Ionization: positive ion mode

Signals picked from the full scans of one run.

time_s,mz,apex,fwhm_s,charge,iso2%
1079,110.520,3.9e1,15,-,-
1080,509.716,1.8e1,4,-,-
1080,238.371,1.1e1,4,-,-
1080,523.745,1.0e1,6,-,-
1080,295.891,1.5e1,3,-,-
1081,171.995,6.2e1,11,-,-
1081,334.784,1.3e1,4,-,-
1081,112.959,4.9e1,4,-,-
1081,304.896,4.8e1,13,-,-
1081,409.793,1.7e1,10,-,-
1081,141.000,1.6e1,6,-,-
1081,125.471,1.1e1,7,-,-
1082,244.879,2.3e1,4,-,-
1082,247.868,2.2e1,5,-,-
1082,102.094,1.3e1,6,-,-
1082,299.908,2.7e1,5,-,-
1082,125.969,1.4e1,3,-,-
1083,256.892,3.3e1,7,-,-
1083,140.961,2.4e1,5,-,-
1083,421.799,1.3e1,3,-,-
1083,124.966,1.2e1,6,-,-
1083,202.018,1.0e1,5,-,-
1083,262.864,2.9e1,9,-,-
1083,183.987,2.8e1,6,-,-
1083,406.802,2.2e1,8,-,-
1083,481.729,1.2e1,4,-,-
1084,453.787,5.6e1,10,-,-
1084,171.998,4.5e1,7,-,-
1084,509.731,2.5e1,10,-,-
1084,270.894,1.7e1,4,-,-
1084,257.902,1.0e1,5,-,-
1085,259.894,5.6e1,4,-,-
1085,235.878,1.1e1,6,-,-
1085,244.874,2.6e1,3,-,-
1085,144.992,1.4e1,4,-,-
1086,131.975,2.5e1,8,-,-
1086,100.509,2.4e1,13,-,-
1087,259.895,4.7e1,10,-,-
1087,263.873,4.5e1,5,-,-
1087,112.017,2.7e1,6,-,-
1087,263.869,4.7e1,6,-,-
1087,364.792,2.0e1,6,-,-
1088,201.002,1.9e1,4,-,-
1088,435.730,1.2e1,7,-,-
1088,140.997,1.7e1,10,-,-
1088,151.950,1.0e1,5,-,-
1089,140.956,2.6e1,5,-,-
1089,129.960,1.0e1,5,-,-
1090,145.938,4.7e1,9,-,-
1090,131.934,1.4e1,5,-,-
1090,144.985,1.9e1,2,-,-
1090,193.930,1.3e1,4,-,-
1091,110.525,1.0e1,5,-,-
1091,126.973,2.1e1,4,-,-
1091,100.513,2.1e1,4,-,-
1092,318.793,2.8e1,4,-,-
1092,276.898,2.4e1,8,-,-
1092,137.969,1.5e1,7,-,-
1093,186.958,6.4e1,9,-,-
1093,256.890,2.4e1,5,-,-
1093,160.970,1.1e1,6,-,-
1093,115.969,4.8e1,5,-,-
1093,512.836,1.7e1,2,-,-
1094,184.985,1.8e1,7,-,-
1094,217.864,1.8e1,4,-,-
1095,293.854,1.4e1,7,-,-
1096,171.994,1.4e1,7,-,-
1096,453.784,1.4e1,6,-,-
1096,140.959,1.9e1,7,-,-
1096,285.901,1.3e1,3,-,-
1097,145.936,5.0e1,3,-,-
1099,247.871,1.4e1,3,-,-
1099,201.001,1.1e1,5,-,-
1099,131.979,1.0e1,7,-,-
1099,146.939,1.3e1,9,-,-
1100,186.962,5.5e1,18,-,-
1100,102.091,1.1e1,5,-,-
1101,276.894,1.6e1,9,-,-
1102,241.887,2.3e1,7,-,-
1102,156.968,1.3e1,4,-,-
1102,112.962,1.9e1,3,-,-
1102,146.944,1.7e1,3,-,-
1102,318.797,1.1e1,4,-,-
1102,140.994,9.8e0,10,-,-
1103,143.963,4.8e1,61,-,-
1103,142.962,4.9e1,4,-,-
1104,117.937,3.3e1,13,-,-
1104,115.973,2.8e1,4,-,-
1104,140.956,1.6e1,5,-,-
1104,154.965,1.4e1,5,-,-
1106,111.970,2.5e1,4,-,-
1106,303.898,1.1e1,4,-,-
1107,142.967,4.8e1,3,-,-
1107,408.793,3.2e1,6,-,-
1107,155.002,2.3e1,5,-,-
1108,263.872,2.8e1,10,-,-
1108,112.959,1.7e1,4,-,-
1108,114.972,2.6e1,3,-,-
1109,117.940,3.1e1,6,-,-
1109,318.791,1.0e1,6,-,-
1109,146.941,1.9e1,4,-,-
1109,241.891,1.9e1,7,-,-
1110,142.964,5.2e1,4,-,-
1111,263.869,2.4e1,5,-,-
1112,112.956,1.5e1,5,-,-
1113,142.966,5.4e1,16,-,-
1113,408.793,2.1e1,3,-,-
1113,184.985,1.8e1,3,-,-
1113,102.092,1.5e1,6,-,-
1114,186.959,4.1e1,3,-,-
1114,155.004,2.4e1,9,-,-
1114,100.933,2.2e1,12,-,-
1116,130.971,4.7e1,11,-,-
1117,186.962,3.1e1,3,-,-
1117,137.964,1.0e1,4,-,-
1117,263.866,2.7e1,3,-,-
1117,154.968,1.6e1,4,-,-
1119,130.968,4.1e1,17,-,-
1119,139.967,3.6e1,5,-,-
1119,241.885,1.3e1,6,-,-
1120,453.778,1.9e1,5,-,-
1122,246.869,4.1e1,13,-,-
1122,114.971,2.1e1,7,-,-
1122,102.093,1.5e1,17,-,-
1122,145.933,4.1e1,19,-,-
1122,258.891,2.4e1,5,-,-
1123,114.965,2.4e1,4,-,-
1125,146.943,3.0e1,7,-,-
1127,107.953,2.0e1,11,-,-
1128,128.955,4.1e1,17,-,-
1129,163.943,1.8e1,4,-,-
1130,145.931,3.9e1,6,-,-
1131,100.935,2.2e1,22,-,-
1131,107.957,1.7e1,15,-,-
1131,408.809,1.3e1,6,-,-
1131,112.960,1.0e1,8,-,-
1132,258.897,1.5e1,5,-,-
1134,246.869,1.9e1,11,-,-
1135,102.094,1.9e1,9,-,-
1136,143.967,3.7e1,5,-,-
1136,142.962,2.9e1,6,-,-
1137,117.938,5.0e1,38,-,-
1137,100.935,2.3e1,13,-,-
1137,114.969,1.3e1,7,-,-
1137,408.798,1.3e1,3,-,-
1137,145.935,4.5e1,9,-,-
1141,146.944,2.7e1,13,-,-
1142,135.947,4.1e1,33,-,-
1142,159.969,1.6e1,2,-,-
1143,139.966,2.4e1,3,-,-
1144,145.929,4.0e1,4,-,-
1144,163.945,2.2e1,5,-,-
1145,143.961,3.1e1,8,-,-
1145,155.004,1.5e1,5,-,-
1145,102.093,1.8e1,11,-,-
1146,408.796,1.2e1,3,-,-
1147,262.865,1.1e1,6,-,-
1148,186.962,2.4e1,5,-,-
1148,263.876,1.3e1,3,-,-
1149,195.915,1.2e1,9,-,-
1151,128.957,3.7e1,6,-,-
1151,158.962,4.7e1,7,-,-
1152,135.947,4.8e1,25,-,-
1152,100.934,2.1e1,11,-,-
1152,143.958,3.2e1,4,-,-
1153,145.935,4.7e1,10,-,-
1153,185.985,1.2e1,3,-,-
1153,159.969,1.9e1,3,-,-
1153,139.968,1.8e1,10,-,-
1154,130.970,2.9e1,12,-,-
1155,262.856,1.2e1,5,-,-
1156,143.963,3.8e1,7,-,-
1157,158.967,5.6e1,6,-,-
1157,128.953,3.6e1,12,-,-
1158,246.865,1.3e1,3,-,-
1159,142.966,2.1e1,11,-,-
1161,146.941,2.2e1,5,-,-
1161,453.793,1.0e1,3,-,-
1162,107.952,2.4e1,13,-,-
1162,102.092,1.3e1,5,-,-
1162,155.003,1.1e1,2,-,-
1163,117.938,5.0e1,9,-,-
1165,182.969,1.2e1,5,-,-
